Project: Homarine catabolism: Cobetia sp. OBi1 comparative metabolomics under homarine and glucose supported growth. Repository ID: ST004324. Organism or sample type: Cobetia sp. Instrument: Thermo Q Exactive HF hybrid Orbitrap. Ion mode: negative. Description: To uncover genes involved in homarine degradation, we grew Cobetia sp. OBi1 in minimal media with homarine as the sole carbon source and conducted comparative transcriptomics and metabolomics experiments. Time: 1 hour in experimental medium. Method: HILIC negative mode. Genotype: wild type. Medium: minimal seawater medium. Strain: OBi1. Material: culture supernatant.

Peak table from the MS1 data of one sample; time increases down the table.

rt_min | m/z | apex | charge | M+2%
5.29 | 124.051 | 2.3e5 | - | -
5.29 | 65.997 | 2.0e5 | - | -
5.29 | 66.009 | 1.6e5 | - | -
5.29 | 111.019 | 8.8e4 | - | -
5.29 | 117.091 | 8.4e4 | - | -
5.30 | 121.051 | 4.0e5 | - | -
5.30 | 81.045 | 3.8e5 | - | -
5.30 | 163.062 | 3.7e5 | - | -
5.30 | 105.045 | 3.4e5 | - | -
5.30 | 148.051 | 3.2e5 | - | -
5.30 | 123.055 | 3.2e5 | - | -
5.30 | 133.051 | 3.0e5 | - | -
5.30 | 111.055 | 2.9e5 | - | -
5.30 | 118.040 | 2.7e5 | - | -
5.30 | 159.067 | 2.6e5 | - | -
5.30 | 157.051 | 2.4e5 | - | -
5.30 | 95.024 | 2.4e5 | - | -
5.30 | 177.078 | 2.3e5 | - | -
5.30 | 186.078 | 2.2e5 | - | -
5.30 | 138.067 | 2.1e5 | - | -
5.30 | 107.024 | 2.0e5 | - | -
5.30 | 122.035 | 1.8e5 | - | -
5.30 | 173.083 | 1.7e5 | - | -
5.30 | 134.071 | 1.7e5 | - | -
5.30 | 96.056 | 1.5e5 | - | -
5.30 | 172.062 | 1.4e5 | - | -
5.30 | 198.078 | 1.3e5 | - | -
5.30 | 189.078 | 1.2e5 | - | -
5.30 | 162.067 | 1.2e5 | - | -
5.30 | 239.096 | 1.1e5 | - | -
5.30 | 135.067 | 1.0e5 | - | -
5.30 | 135.056 | 7.4e4 | - | -
5.30 | 69.008 | 7.0e4 | - | -
5.32 | 164.035 | 1.6e5 | - | -
5.32 | 212.018 | 1.2e5 | - | -
5.32 | 115.003 | 7.9e4 | - | -
5.32 | 159.011 | 6.8e4 | - | -
5.33 | 227.172 | 8.6e4 | - | -
5.35 | 120.056 | 4.5e5 | - | -
5.35 | 130.040 | 3.8e5 | - | -
5.35 | 82.029 | 2.8e5 | - | -
5.35 | 171.067 | 2.8e5 | - | -
5.35 | 131.035 | 2.6e5 | - | -
5.35 | 147.067 | 2.4e5 | - | -
5.35 | 150.067 | 2.3e5 | - | -
5.35 | 175.062 | 2.3e5 | - | -
5.35 | 99.019 | 1.7e5 | - | -
5.35 | 146.072 | 1.7e5 | - | -
5.35 | 144.056 | 1.3e5 | - | -
5.35 | 190.073 | 1.1e5 | - | -
5.35 | 188.093 | 8.6e4 | - | -
5.35 | 165.078 | 7.6e4 | - | -
5.35 | 79.956 | 7.4e4 | - | -
5.36 | 100.039 | 1.0e5 | - | -
5.36 | 265.158 | 8.6e4 | - | -
5.38 | 160.040 | 1.2e5 | - | -
5.39 | 61.001 | 2.4e5 | - | -
5.39 | 100.985 | 1.7e5 | - | -
5.39 | 197.999 | 8.4e4 | - | -
5.39 | 292.192 | 8.0e4 | - | -
5.41 | 193.050 | 1.0e5 | - | -
5.41 | 250.146 | 6.1e4 | - | -
5.42 | 239.087 | 4.8e5 | - | -
5.42 | 105.045 | 3.1e5 | - | -
5.42 | 134.035 | 3.0e5 | - | -
5.42 | 114.019 | 1.5e5 | - | -
5.42 | 67.029 | 1.5e5 | - | -
5.42 | 71.013 | 1.2e5 | - | -
5.42 | 227.169 | 1.1e5 | - | -
5.42 | 137.035 | 1.1e5 | - | -
5.42 | 61.027 | 9.0e4 | - | -
5.42 | 180.030 | 8.2e4 | - | -
5.42 | 238.089 | 8.2e4 | - | -
5.42 | 85.040 | 7.6e4 | - | -
5.42 | 100.003 | 7.1e4 | - | -
5.44 | 130.040 | 2.8e5 | - | -
5.44 | 61.017 | 1.2e5 | - | -
5.44 | 248.582 | 9.9e4 | - | -
5.44 | 139.937 | 7.4e4 | - | -
5.45 | 149.046 | 1.5e5 | - | -
5.45 | 93.019 | 6.9e4 | - | -
5.45 | 215.082 | 6.9e4 | - | -
5.47 | 111.019 | 9.9e4 | - | -
5.47 | 227.058 | 8.6e4 | - | -
5.47 | 340.204 | 8.2e4 | - | -
5.48 | 91.039 | 1.6e5 | - | -
5.48 | 212.132 | 1.1e5 | - | -
5.49 | 169.098 | 1.2e5 | - | -
5.49 | 135.035 | 8.4e4 | - | -
5.51 | 229.026 | 8.5e4 | - | -
5.51 | 247.109 | 7.8e4 | - | -
5.51 | 129.055 | 7.5e4 | - | -
5.53 | 141.000 | 3.1e5 | - | -
5.53 | 330.150 | 1.4e5 | - | -
5.53 | 232.925 | 1.1e5 | - | -
5.53 | 63.961 | 6.1e4 | - | -
5.54 | 177.067 | 3.2e5 | - | -
5.54 | 171.139 | 2.5e5 | - | -
5.54 | 125.035 | 1.0e5 | - | -
5.54 | 134.072 | 1.0e5 | - | -
